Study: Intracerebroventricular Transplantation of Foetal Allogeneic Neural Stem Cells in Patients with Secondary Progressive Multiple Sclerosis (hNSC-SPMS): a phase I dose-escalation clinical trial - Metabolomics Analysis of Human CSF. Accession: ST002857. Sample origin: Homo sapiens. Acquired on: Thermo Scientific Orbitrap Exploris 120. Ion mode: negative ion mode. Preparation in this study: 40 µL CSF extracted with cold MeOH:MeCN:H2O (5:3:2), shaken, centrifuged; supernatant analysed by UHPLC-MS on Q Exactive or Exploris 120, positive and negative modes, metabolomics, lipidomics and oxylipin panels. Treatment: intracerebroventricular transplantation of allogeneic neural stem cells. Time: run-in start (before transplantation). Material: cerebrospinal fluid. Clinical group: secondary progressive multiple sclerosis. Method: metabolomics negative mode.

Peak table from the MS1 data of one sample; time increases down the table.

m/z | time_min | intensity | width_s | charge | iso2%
612.386 | 3.73 | 8.7e4 | 2 | - | -
821.117 | 3.74 | 7.9e5 | 2 | 1 | 53
893.156 | 3.74 | 5.8e5 | 4 | 1 | 67
879.085 | 3.74 | 4.5e5 | 2 | - | -
857.093 | 3.74 | 4.3e5 | 2 | 1 | 79
931.131 | 3.74 | 2.2e5 | 3 | 1 | -
151.006 | 3.74 | 2.2e5 | 1 | - | -
572.112 | 3.74 | 1.9e5 | 4 | - | -
217.854 | 3.74 | 1.8e5 | 2 | - | -
731.067 | 3.74 | 1.8e5 | 2 | - | -
897.153 | 3.74 | 1.4e5 | 3 | - | -
817.158 | 3.74 | 1.3e5 | 2 | - | -
848.200 | 3.74 | 1.3e5 | 1 | - | -
449.043 | 3.74 | 1.2e5 | 3 | - | -
819.137 | 3.74 | 1.1e5 | 2 | - | -
562.397 | 3.74 | 1.1e5 | 1 | - | -
649.125 | 3.74 | 1.1e5 | 3 | - | -
653.090 | 3.74 | 9.1e4 | 3 | - | -
588.342 | 3.74 | 8.2e4 | 3 | - | -
411.170 | 3.74 | 7.4e4 | 3 | - | -
123.902 | 3.74 | 1.3e6 | 5 | - | -
507.122 | 3.74 | 5.7e5 | 5 | - | -
341.174 | 3.74 | 5.5e5 | 2 | - | -
511.359 | 3.74 | 5.5e5 | 10 | - | -
803.106 | 3.74 | 5.3e5 | 2 | 1 | 50
593.373 | 3.74 | 4.2e5 | 4 | 1 | -
510.365 | 3.74 | 4.1e5 | 3 | - | -
174.887 | 3.74 | 2.5e5 | 3 | - | -
99.926 | 3.74 | 2.5e5 | 2 | - | -
677.550 | 3.74 | 2.4e5 | 3 | - | -
535.098 | 3.74 | 2.3e5 | 2 | - | -
285.083 | 3.74 | 2.2e5 | 3 | - | -
241.217 | 3.74 | 2.0e5 | 3 | - | -
453.271 | 3.74 | 1.4e5 | 2 | - | -
160.937 | 3.74 | 1.4e5 | 3 | - | -
307.194 | 3.74 | 1.3e5 | 2 | - | -
579.357 | 3.74 | 1.3e5 | 2 | - | -
117.056 | 3.74 | 1.2e5 | 5 | - | -
729.087 | 3.74 | 1.1e5 | 2 | - | -
465.307 | 3.74 | 1.0e5 | 2 | - | -
161.100 | 3.74 | 9.9e4 | 2 | - | -
366.217 | 3.74 | 9.4e4 | 4 | - | -
805.159 | 3.74 | 7.6e4 | 3 | - | -
300.026 | 3.74 | 7.5e4 | 2 | - | -
267.233 | 3.74 | 6.7e4 | 3 | - | -
376.297 | 3.75 | 1.0e6 | 3 | 1 | -
103.040 | 3.75 | 7.2e5 | 1 | - | -
417.341 | 3.75 | 6.2e5 | 3 | - | -
645.130 | 3.75 | 5.9e5 | 4 | 1 | 60
593.122 | 3.75 | 5.6e5 | 10 | - | -
87.009 | 3.75 | 5.5e5 | 8 | - | -
701.594 | 3.75 | 5.5e5 | 8 | - | -
256.846 | 3.75 | 2.4e5 | 4 | - | -
520.394 | 3.75 | 2.2e5 | 3 | - | -
516.391 | 3.75 | 1.5e5 | 4 | - | -
683.172 | 3.75 | 1.2e5 | 6 | - | -
403.289 | 3.75 | 1.0e5 | 2 | - | -
337.236 | 3.75 | 9.1e4 | 3 | - | -
679.547 | 3.75 | 8.6e4 | 3 | - | -
311.117 | 3.75 | 7.4e4 | 1 | - | -
611.329 | 3.75 | 7.2e4 | 2 | - | -
179.056 | 3.75 | 6.8e4 | 4 | - | -
419.328 | 3.75 | 6.7e4 | 5 | - | -
101.024 | 3.75 | 4.2e5 | 4 | - | -
425.185 | 3.75 | 3.3e5 | 3 | - | -
248.080 | 3.75 | 3.0e5 | 6 | - | -
170.007 | 3.75 | 3.0e5 | 2 | - | -
129.056 | 3.75 | 3.0e5 | 5 | - | -
617.482 | 3.75 | 2.0e5 | 3 | 1 | -
198.932 | 3.75 | 1.4e5 | 3 | - | -
607.202 | 3.75 | 1.4e5 | 2 | - | -
102.020 | 3.75 | 1.3e5 | 2 | - | -
222.121 | 3.75 | 1.2e5 | 3 | - | -
688.113 | 3.75 | 1.0e5 | 2 | - | -
504.122 | 3.75 | 8.6e4 | 6 | - | -
297.120 | 3.75 | 7.6e4 | 2 | - | -
128.035 | 3.76 | 1.3e6 | 1 | - | -
473.385 | 3.76 | 5.0e5 | 3 | 1 | -
94.981 | 3.76 | 2.8e5 | 2 | - | -
166.994 | 3.76 | 2.4e5 | 9 | - | -
306.201 | 3.76 | 2.4e5 | 4 | - | -
281.249 | 3.76 | 2.2e5 | 5 | - | -
121.030 | 3.76 | 1.9e5 | 3 | - | -
508.122 | 3.76 | 1.9e5 | 6 | - | -
343.171 | 3.76 | 1.8e5 | 4 | - | -
163.040 | 3.76 | 1.4e5 | 2 | - | -
581.141 | 3.76 | 1.3e5 | 7 | - | -
372.294 | 3.76 | 1.1e5 | 4 | - | -
215.092 | 3.76 | 1.1e5 | 2 | - | -
653.144 | 3.76 | 1.1e5 | 5 | - | -
156.001 | 3.76 | 9.8e4 | 2 | - | -
231.087 | 3.76 | 9.7e4 | 2 | - | -
585.529 | 3.76 | 9.5e4 | 2 | - | -
171.066 | 3.76 | 8.8e4 | 4 | - | -
203.056 | 3.76 | 8.8e4 | 2 | - | -
72.993 | 3.76 | 8.1e4 | 2 | - | -
157.051 | 3.76 | 8.1e4 | 1 | - | -
173.046 | 3.76 | 7.7e4 | 2 | - | -
721.147 | 3.76 | 7.6e4 | 2 | - | -
163.061 | 3.76 | 6.8e4 | 3 | - | -
112.015 | 3.76 | 6.7e4 | 2 | - | -
155.002 | 3.76 | 1.5e6 | 2 | - | -
103.040 | 3.76 | 1.1e6 | 1 | - | -
685.116 | 3.76 | 4.6e5 | 2 | 1 | 30
103.004 | 3.76 | 3.6e5 | 2 | - | -
846.623 | 3.76 | 3.2e5 | 3 | 1 | -
253.217 | 3.76 | 3.0e5 | 3 | - | -
329.288 | 3.76 | 2.9e5 | 2 | - | -
232.925 | 3.76 | 2.5e5 | 1 | - | -
216.063 | 3.76 | 2.3e5 | 1 | - | -
721.093 | 3.76 | 2.0e5 | 2 | 1 | 65
185.043 | 3.76 | 1.8e5 | 2 | - | -
377.290 | 3.76 | 1.6e5 | 3 | - | -
418.344 | 3.76 | 1.6e5 | 3 | - | -
241.074 | 3.76 | 1.5e5 | 3 | - | -
803.160 | 3.76 | 1.5e5 | 3 | - | -
371.066 | 3.76 | 1.5e5 | 3 | - | -
447.081 | 3.76 | 1.4e5 | 4 | - | -
202.047 | 3.76 | 1.4e5 | 1 | - | -
116.035 | 3.76 | 1.3e5 | 2 | - | -
159.066 | 3.76 | 1.2e5 | 3 | - | -
314.928 | 3.76 | 1.1e5 | 1 | - | -
403.325 | 3.76 | 1.0e5 | 2 | - | -
269.249 | 3.76 | 9.9e4 | 1 | - | -
201.957 | 3.76 | 9.8e4 | 2 | - | -
687.578 | 3.76 | 9.7e4 | 3 | - | -
140.986 | 3.76 | 8.7e4 | 3 | - | -
313.115 | 3.76 | 8.3e4 | 2 | - | -
351.221 | 3.76 | 8.2e4 | 2 | - | -
443.141 | 3.76 | 8.0e4 | 3 | - | -
185.082 | 3.76 | 7.9e4 | 2 | - | -
143.021 | 3.76 | 7.9e4 | 4 | - | -
832.608 | 3.76 | 7.9e4 | 2 | - | -
729.178 | 3.76 | 6.6e4 | 4 | - | -
521.137 | 3.77 | 1.4e6 | 21 | 1 | 20
519.391 | 3.77 | 7.1e5 | 3 | - | -
445.085 | 3.77 | 5.0e5 | 13 | - | -
669.175 | 3.77 | 3.8e5 | 2 | 1 | 40
172.958 | 3.77 | 3.6e5 | 1 | - | -
594.123 | 3.77 | 3.4e5 | 5 | - | -
160.936 | 3.77 | 3.2e5 | 2 | - | -
117.019 | 3.77 | 2.8e5 | 2 | - | -
179.035 | 3.77 | 2.7e5 | 2 | - | -
136.863 | 3.77 | 2.4e5 | 1 | - | -
871.691 | 3.77 | 2.3e5 | 2 | 1 | -
449.295 | 3.77 | 2.3e5 | 5 | - | -
75.009 | 3.77 | 2.3e5 | 1 | - | -
670.121 | 3.77 | 1.5e5 | 5 | 1 | -
306.197 | 3.77 | 1.4e5 | 3 | - | -
143.071 | 3.77 | 1.3e5 | 10 | - | -
201.906 | 3.77 | 1.1e5 | 4 | - | -
617.231 | 3.77 | 1.0e5 | 2 | - | -
869.675 | 3.77 | 7.5e4 | 2 | 1 | -
351.203 | 3.77 | 4.1e5 | 3 | - | -
223.798 | 3.77 | 3.6e5 | 2 | - | -
161.046 | 3.77 | 3.3e5 | 4 | - | -
92.928 | 3.77 | 3.3e5 | 3 | - | -
655.159 | 3.77 | 3.0e5 | 3 | 1 | 35
94.925 | 3.77 | 2.2e5 | 6 | - | -
595.120 | 3.77 | 2.2e5 | 4 | - | -
187.098 | 3.77 | 2.1e5 | 3 | - | -
169.834 | 3.77 | 2.0e5 | 1 | - | -
225.796 | 3.77 | 1.9e5 | 2 | - | -
149.945 | 3.77 | 1.5e5 | 3 | - | -
820.607 | 3.77 | 1.5e5 | 3 | 1 | -
818.592 | 3.77 | 1.3e5 | 2 | - | -
536.381 | 3.77 | 1.1e5 | 4 | - | -
161.914 | 3.77 | 1.1e5 | 1 | - | -
132.900 | 3.77 | 9.4e4 | 3 | - | -
103.957 | 3.77 | 9.1e4 | 9 | - | -
236.992 | 3.77 | 8.9e4 | 1 | - | -
171.832 | 3.77 | 7.7e4 | 1 | - | -
221.801 | 3.77 | 3.0e5 | 2 | - | -
403.306 | 3.77 | 2.3e5 | 5 | - | -
214.833 | 3.77 | 1.8e5 | 6 | - | -
311.099 | 3.77 | 8.1e4 | 4 | - | -
361.259 | 3.77 | 7.6e4 | 8 | - | -
212.835 | 3.78 | 2.1e5 | 6 | - | -
173.082 | 3.78 | 2.1e5 | 2 | - | -
208.935 | 3.78 | 1.6e5 | 2 | - | -
145.051 | 3.78 | 1.4e5 | 4 | - | -
210.932 | 3.78 | 9.1e4 | 2 | - | -
216.830 | 3.78 | 8.2e4 | 4 | - | -
247.843 | 3.78 | 1.1e5 | 2 | - | -
245.845 | 3.78 | 1.1e5 | 2 | - | -
235.974 | 3.79 | 3.8e5 | 2 | - | -
187.010 | 3.79 | 2.0e5 | 2 | - | -
136.863 | 3.79 | 1.8e5 | 1 | - | -
509.118 | 3.79 | 1.1e5 | 6 | - | -
100.934 | 3.79 | 9.8e4 | 4 | - | -
157.012 | 3.79 | 7.8e4 | 1 | - | -
146.983 | 3.79 | 7.4e4 | 1 | - | -
705.097 | 3.79 | 7.3e4 | 2 | - | -
201.026 | 3.79 | 1.3e6 | 1 | 1 | 14
234.976 | 3.79 | 6.1e5 | 2 | 1 | 40
217.003 | 3.79 | 4.1e5 | 1 | - | -
146.966 | 3.79 | 2.9e5 | 2 | - | -
223.021 | 3.79 | 2.8e5 | 3 | - | -
112.988 | 3.79 | 2.4e5 | 2 | - | -
305.023 | 3.79 | 2.4e5 | 1 | - | -
